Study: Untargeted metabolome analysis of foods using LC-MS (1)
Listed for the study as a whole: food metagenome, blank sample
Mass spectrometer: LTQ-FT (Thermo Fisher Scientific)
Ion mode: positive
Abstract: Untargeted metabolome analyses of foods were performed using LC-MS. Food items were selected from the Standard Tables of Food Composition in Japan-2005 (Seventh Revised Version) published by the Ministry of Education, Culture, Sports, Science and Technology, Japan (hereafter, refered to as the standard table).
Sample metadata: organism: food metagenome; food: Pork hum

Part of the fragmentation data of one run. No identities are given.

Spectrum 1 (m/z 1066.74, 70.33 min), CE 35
mz & intensity \\
1044.92 & 100 \\

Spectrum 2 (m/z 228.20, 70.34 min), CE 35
mz & intensity \\
94.98 & 3 \\
96.87 & 3 \\
109.10 & 2 \\
113.00 & 1 \\
129.01 & 1 \\
135.05 & 2 \\
147.04 & 1 \\
150.87 & 3 \\
175.14 & 49 \\
193.16 & 97 \\
210.14 & 35 \\
211.18 & 100 \\

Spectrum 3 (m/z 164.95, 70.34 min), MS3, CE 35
mz & intensity \\
68.84 & 2 \\
80.93 & 2 \\
82.80 & 3 \\
110.87 & 6 \\
128.89 & 24 \\
144.70 & 2 \\
146.92 & 100 \\

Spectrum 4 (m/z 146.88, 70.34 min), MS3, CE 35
mz & intensity \\
68.87 & 100 \\
80.71 & 7 \\
82.64 & 2 \\
84.64 & 3 \\
110.91 & 1 \\
128.68 & 22 \\

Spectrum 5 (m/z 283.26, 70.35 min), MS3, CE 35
mz & intensity \\
93.88 & 2 \\
95.98 & 4 \\
96.69 & 1 \\
107.11 & 2 \\
109.11 & 5 \\
110.97 & 1 \\
121.03 & 4 \\
121.86 & 2 \\
136.03 & 2 \\
137.20 & 1 \\
193.93 & 2 \\
206.33 & 2 \\
212.09 & 12 \\
213.20 & 2 \\
248.41 & 3 \\
252.25 & 5 \\
253.33 & 45 \\
255.39 & 2 \\
265.30 & 100 \\
266.19 & 24 \\

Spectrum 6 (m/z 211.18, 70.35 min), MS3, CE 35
mz & intensity \\
104.89 & 6 \\
119.06 & 4 \\
127.14 & 3 \\
135.30 & 1 \\
137.09 & 4 \\
147.02 & 8 \\
149.27 & 6 \\
168.68 & 3 \\
169.34 & 6 \\
175.08 & 55 \\
193.15 & 100 \\

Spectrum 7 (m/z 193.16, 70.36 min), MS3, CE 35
mz & intensity \\
80.84 & 1 \\
93.10 & 1 \\
95.04 & 1 \\
96.87 & 2 \\
105.02 & 2 \\
109.03 & 3 \\
110.85 & 1 \\
119.05 & 5 \\
121.03 & 3 \\
132.97 & 5 \\
135.12 & 5 \\
137.05 & 2 \\
147.05 & 4 \\
148.88 & 3 \\
162.86 & 1 \\
175.08 & 100 \\

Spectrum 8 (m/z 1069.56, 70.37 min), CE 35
mz & intensity \\
358.40 & 20 \\
940.81 & 17 \\
1008.92 & 100 \\

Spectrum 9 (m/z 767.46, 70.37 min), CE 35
mz & intensity \\
229.21 & 1 \\
369.24 & 12 \\
371.63 & 8 \\
405.43 & 6 \\
423.27 & 20 \\
441.21 & 100 \\
458.25 & 9 \\
458.99 & 2 \\
581.53 & 3 \\
597.52 & 9 \\
599.36 & 45 \\
617.18 & 62 \\
634.68 & 30 \\
635.33 & 8 \\
713.71 & 21 \\
730.65 & 21 \\
731.32 & 7 \\
748.73 & 10 \\
749.42 & 12 \\

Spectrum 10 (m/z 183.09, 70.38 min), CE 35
mz & intensity \\
110.98 & 1 \\
128.90 & 12 \\
146.84 & 48 \\
164.90 & 100 \\

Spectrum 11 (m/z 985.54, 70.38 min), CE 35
mz & intensity \\
274.54 & 21 \\
451.35 & 100 \\
800.01 & 39 \\
821.58 & 48 \\
968.73 & 44 \\
969.83 & 65 \\

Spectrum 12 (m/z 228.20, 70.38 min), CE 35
mz & intensity \\
95.02 & 2 \\
96.82 & 2 \\
108.97 & 2 \\
110.80 & 2 \\
118.98 & 1 \\
128.99 & 2 \\
133.05 & 2 \\
147.14 & 2 \\
151.09 & 3 \\
175.13 & 49 \\
193.11 & 100 \\
210.17 & 37 \\
211.05 & 82 \\

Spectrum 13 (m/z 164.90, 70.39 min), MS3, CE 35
mz & intensity \\
68.92 & 3 \\
86.85 & 2 \\
111.29 & 2 \\
128.96 & 18 \\
146.91 & 100 \\

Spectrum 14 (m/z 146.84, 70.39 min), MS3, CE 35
mz & intensity \\
68.80 & 100 \\
110.89 & 24 \\
111.72 & 15 \\
129.14 & 5 \\

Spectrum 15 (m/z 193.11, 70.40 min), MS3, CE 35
mz & intensity \\
83.01 & 1 \\
94.99 & 3 \\
107.08 & 1 \\
109.01 & 5 \\
118.88 & 7 \\
121.03 & 3 \\
133.10 & 7 \\
135.14 & 5 \\
146.98 & 5 \\
149.10 & 4 \\
151.07 & 2 \\
165.11 & 2 \\
175.03 & 100 \\
175.70 & 1 \\

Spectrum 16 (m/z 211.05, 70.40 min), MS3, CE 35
mz & intensity \\
69.94 & 3 \\
80.90 & 1 \\
94.99 & 2 \\
97.10 & 3 \\
97.82 & 2 \\
107.04 & 2 \\
108.96 & 2 \\
111.08 & 1 \\
119.01 & 2 \\
121.04 & 1 \\
126.29 & 1 \\
135.10 & 5 \\
136.95 & 3 \\
141.05 & 3 \\
146.99 & 4 \\
149.30 & 1 \\
151.04 & 8 \\
168.92 & 3 \\
175.09 & 46 \\
181.16 & 2 \\
186.14 & 2 \\
193.17 & 100 \\
200.31 & 3 \\

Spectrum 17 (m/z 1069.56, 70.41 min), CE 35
mz & intensity \\
302.23 & 91 \\
777.57 & 100 \\
908.58 & 63 \\
971.11 & 63 \\

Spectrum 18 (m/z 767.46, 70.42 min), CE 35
mz & intensity \\
261.16 & 13 \\
269.20 & 4 \\
282.12 & 4 \\
331.22 & 12 \\
423.34 & 31 \\
441.35 & 100 \\
459.01 & 9 \\
599.02 & 31 \\
599.71 & 12 \\
617.10 & 57 \\
635.15 & 11 \\
713.26 & 13 \\
730.72 & 8 \\
731.65 & 7 \\
749.29 & 64 \\

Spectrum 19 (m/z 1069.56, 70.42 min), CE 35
mz & intensity \\
384.76 & 3 \\
424.39 & 4 \\
551.30 & 32 \\
581.69 & 11 \\
584.09 & 12 \\
585.26 & 9 \\
599.54 & 24 \\
725.14 & 100 \\
731.13 & 24 \\
741.73 & 16 \\
743.21 & 15 \\
923.21 & 72 \\

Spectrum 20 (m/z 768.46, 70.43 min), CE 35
mz & intensity \\
227.32 & 59 \\
238.88 & 24 \\
254.86 & 33 \\
278.69 & 90 \\
300.54 & 7 \\
372.55 & 40 \\
442.24 & 100 \\
475.83 & 27 \\
600.81 & 19 \\
721.27 & 22 \\
750.33 & 26 \\

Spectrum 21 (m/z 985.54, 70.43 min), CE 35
mz & intensity \\
302.32 & 19 \\
459.59 & 45 \\
551.52 & 16 \\
731.78 & 100 \\
837.66 & 14 \\
967.22 & 14 \\

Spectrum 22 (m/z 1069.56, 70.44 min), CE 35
mz & intensity \\
282.96 & 30 \\
778.71 & 51 \\
1023.71 & 59 \\
1031.49 & 100 \\

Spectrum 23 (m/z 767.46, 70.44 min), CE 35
mz & intensity \\
269.16 & 18 \\
393.21 & 11 \\
423.40 & 94 \\
441.34 & 100 \\
488.62 & 3 \\
508.43 & 21 \\
573.46 & 7 \\
581.56 & 4 \\
599.08 & 15 \\
617.45 & 18 \\
626.57 & 2 \\
635.20 & 27 \\
707.85 & 15 \\
713.23 & 13 \\
731.58 & 6 \\
749.16 & 58 \\

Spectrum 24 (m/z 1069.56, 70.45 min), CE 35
mz & intensity \\
323.10 & 2 \\
423.39 & 36 \\
441.22 & 2 \\
465.17 & 2 \\
537.53 & 2 \\
547.41 & 4 \\
567.08 & 46 \\
581.38 & 32 \\
584.04 & 2 \\
584.91 & 16 \\
599.58 & 9 \\
617.74 & 2 \\
619.07 & 2 \\
710.30 & 4 \\
725.28 & 47 \\
731.16 & 8 \\
743.13 & 43 \\
760.71 & 2 \\
823.30 & 4 \\
852.97 & 2 \\
855.48 & 4 \\
888.79 & 3 \\
893.59 & 3 \\
906.62 & 5 \\
907.37 & 2 \\
923.22 & 100 \\
940.87 & 4 \\
1051.29 & 6 \\

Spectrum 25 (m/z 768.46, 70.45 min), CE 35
mz & intensity \\
366.51 & 34 \\
442.30 & 24 \\
495.94 & 8 \\
537.92 & 23 \\
593.89 & 10 \\
732.68 & 33 \\
747.15 & 62 \\
750.06 & 26 \\
755.77 & 100 \\

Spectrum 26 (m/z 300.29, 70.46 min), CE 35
mz & intensity \\
282.32 & 100 \\

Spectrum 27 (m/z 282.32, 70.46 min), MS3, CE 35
mz & intensity \\
83.07 & 1 \\
92.96 & 2 \\
94.96 & 2 \\
106.93 & 3 \\
109.02 & 3 \\
121.02 & 4 \\
123.04 & 1 \\
135.13 & 4 \\
149.10 & 1 \\
177.28 & 1 \\
210.55 & 3 \\
211.17 & 13 \\
238.29 & 2 \\
247.30 & 3 \\
252.25 & 65 \\
264.30 & 100 \\
265.27 & 20 \\

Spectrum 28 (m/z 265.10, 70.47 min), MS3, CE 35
mz & intensity \\
79.02 & 48 \\
106.20 & 30 \\
144.00 & 100 \\
211.08 & 60 \\

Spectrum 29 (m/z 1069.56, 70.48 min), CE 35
mz & intensity \\
329.57 & 11 \\
354.03 & 18 \\
423.30 & 19 \\
585.26 & 6 \\
715.75 & 36 \\
742.81 & 13 \\
887.34 & 53 \\
904.23 & 68 \\
922.36 & 31 \\
923.35 & 100 \\
1000.40 & 38 \\

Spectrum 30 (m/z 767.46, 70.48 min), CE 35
mz & intensity \\
282.46 & 18 \\
331.29 & 100 \\
391.09 & 35 \\
423.60 & 29 \\
446.15 & 48 \\
459.70 & 32 \\
605.32 & 55 \\
619.18 & 73 \\
633.71 & 23 \\
689.02 & 91 \\
730.16 & 27 \\
750.68 & 61 \\

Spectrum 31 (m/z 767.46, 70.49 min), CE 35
mz & intensity \\
405.34 & 58 \\
510.39 & 18 \\
619.20 & 100 \\
628.14 & 46 \\
633.45 & 63 \\
637.21 & 77 \\
643.63 & 95 \\
733.34 & 56 \\
734.63 & 55 \\
736.48 & 57 \\
751.20 & 91 \\

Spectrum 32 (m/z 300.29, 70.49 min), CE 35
mz & intensity \\
265.09 & 1 \\
282.29 & 100 \\

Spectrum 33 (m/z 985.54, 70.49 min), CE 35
mz & intensity \\
567.09 & 69 \\
732.96 & 5 \\
805.32 & 15 \\
881.88 & 34 \\
919.42 & 100 \\
950.62 & 19 \\

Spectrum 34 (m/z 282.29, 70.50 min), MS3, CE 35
mz & intensity \\
90.80 & 1 \\
93.01 & 2 \\
94.94 & 4 \\
97.05 & 1 \\
99.88 & 1 \\
107.03 & 2 \\
109.12 & 2 \\
110.03 & 1 \\
121.00 & 5 \\
122.99 & 2 \\
135.14 & 4 \\
149.17 & 3 \\
150.91 & 1 \\
164.93 & 1 \\
184.04 & 2 \\
191.16 & 1 \\
210.44 & 2 \\
211.13 & 12 \\
238.39 & 2 \\
247.20 & 5 \\
252.34 & 71 \\
254.20 & 2 \\
264.26 & 100 \\
265.15 & 24 \\

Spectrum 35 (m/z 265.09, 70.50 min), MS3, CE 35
mz & intensity \\
95.68 & 23 \\
107.24 & 13 \\
111.01 & 15 \\
148.82 & 13 \\
165.02 & 19 \\
211.03 & 100 \\
247.69 & 42 \\

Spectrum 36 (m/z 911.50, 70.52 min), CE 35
mz & intensity \\
283.07 & 58 \\
397.82 & 47 \\
490.07 & 7 \\
746.65 & 100 \\
791.40 & 32 \\
792.42 & 26 \\
893.58 & 21 \\

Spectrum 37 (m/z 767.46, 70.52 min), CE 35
mz & intensity \\
228.30 & 27 \\
430.92 & 29 \\
442.60 & 10 \\
453.14 & 37 \\
473.36 & 14 \\
619.32 & 43 \\
742.34 & 100 \\
750.33 & 45 \\
751.61 & 66 \\
753.16 & 63 \\
756.84 & 84 \\

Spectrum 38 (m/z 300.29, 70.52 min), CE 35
mz & intensity \\
265.21 & 1 \\
282.27 & 100 \\

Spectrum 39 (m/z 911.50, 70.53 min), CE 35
mz & intensity \\
516.50 & 32 \\
561.22 & 17 \\
592.88 & 40 \\
762.26 & 5 \\
867.83 & 21 \\
889.55 & 100 \\
894.09 & 68 \\
894.72 & 11 \\

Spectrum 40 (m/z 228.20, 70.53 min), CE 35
mz & intensity \\
94.82 & 1 \\
96.96 & 1 \\
109.05 & 2 \\
111.07 & 1 \\
114.69 & 2 \\
129.05 & 3 \\
132.96 & 2 \\
147.05 & 2 \\
148.98 & 2 \\
151.04 & 4 \\
154.97 & 2 \\
175.16 & 62 \\
193.07 & 100 \\
210.21 & 40 \\
211.10 & 87 \\

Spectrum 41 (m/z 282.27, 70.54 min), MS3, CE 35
mz & intensity \\
96.81 & 2 \\
105.05 & 2 \\
107.06 & 2 \\
109.09 & 3 \\
120.91 & 7 \\
122.89 & 2 \\
135.16 & 4 \\
137.13 & 1 \\
148.94 & 2 \\
151.10 & 2 \\
170.18 & 1 \\
184.20 & 1 \\
211.09 & 15 \\
220.98 & 1 \\
235.13 & 1 \\
236.14 & 2 \\
240.29 & 2 \\
247.41 & 4 \\
252.32 & 81 \\
254.39 & 3 \\
264.28 & 100 \\
265.27 & 30 \\

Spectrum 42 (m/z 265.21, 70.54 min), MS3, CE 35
mz & intensity \\
134.94 & 34 \\
204.57 & 64 \\
207.16 & 49 \\
210.94 & 100 \\

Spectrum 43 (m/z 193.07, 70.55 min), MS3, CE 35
mz & intensity \\
84.92 & 1 \\
95.03 & 5 \\
119.05 & 6 \\
120.93 & 3 \\
133.07 & 10 \\
134.95 & 4 \\
136.97 & 2 \\
146.98 & 6 \\
148.95 & 1 \\
151.29 & 1 \\
165.18 & 2 \\
175.16 & 100 \\

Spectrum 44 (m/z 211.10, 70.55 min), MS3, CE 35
mz & intensity \\
94.91 & 4 \\
96.74 & 3 \\
102.54 & 2 \\
109.06 & 1 \\
111.00 & 1 \\
121.02 & 1 \\
127.04 & 1 \\
137.25 & 1 \\
147.05 & 3 \\
151.29 & 1 \\
155.08 & 4 \\
175.17 & 53 \\
193.12 & 100 \\

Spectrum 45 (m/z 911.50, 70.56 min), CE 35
mz & intensity \\
306.48 & 100 \\

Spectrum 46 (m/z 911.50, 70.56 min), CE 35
mz & intensity \\
346.29 & 32 \\
709.94 & 32 \\
758.99 & 100 \\
805.50 & 14 \\
812.39 & 20 \\
884.71 & 25 \\
894.44 & 50 \\

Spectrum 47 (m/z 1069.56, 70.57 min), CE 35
mz & intensity \\
835.55 & 23 \\
869.89 & 100 \\
1053.11 & 93 \\

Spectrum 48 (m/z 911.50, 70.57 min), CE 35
mz & intensity \\
265.78 & 100 \\
653.49 & 30 \\
660.83 & 15 \\
703.38 & 31 \\

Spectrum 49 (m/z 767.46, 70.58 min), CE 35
mz & intensity \\
328.31 & 10 \\
337.46 & 16 \\
441.93 & 45 \\
443.01 & 100 \\
751.50 & 58 \\

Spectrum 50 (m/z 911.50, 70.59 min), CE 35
mz & intensity \\
309.19 & 55 \\
439.68 & 20 \\
454.74 & 100 \\
496.53 & 28 \\
618.60 & 28 \\
642.33 & 33 \\
707.58 & 32 \\
741.01 & 55 \\
798.41 & 38 \\
813.62 & 68 \\
866.47 & 69 \\
874.38 & 68 \\
875.74 & 90 \\

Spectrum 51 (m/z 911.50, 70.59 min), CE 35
mz & intensity \\
363.46 & 14 \\
692.36 & 92 \\
870.72 & 100 \\
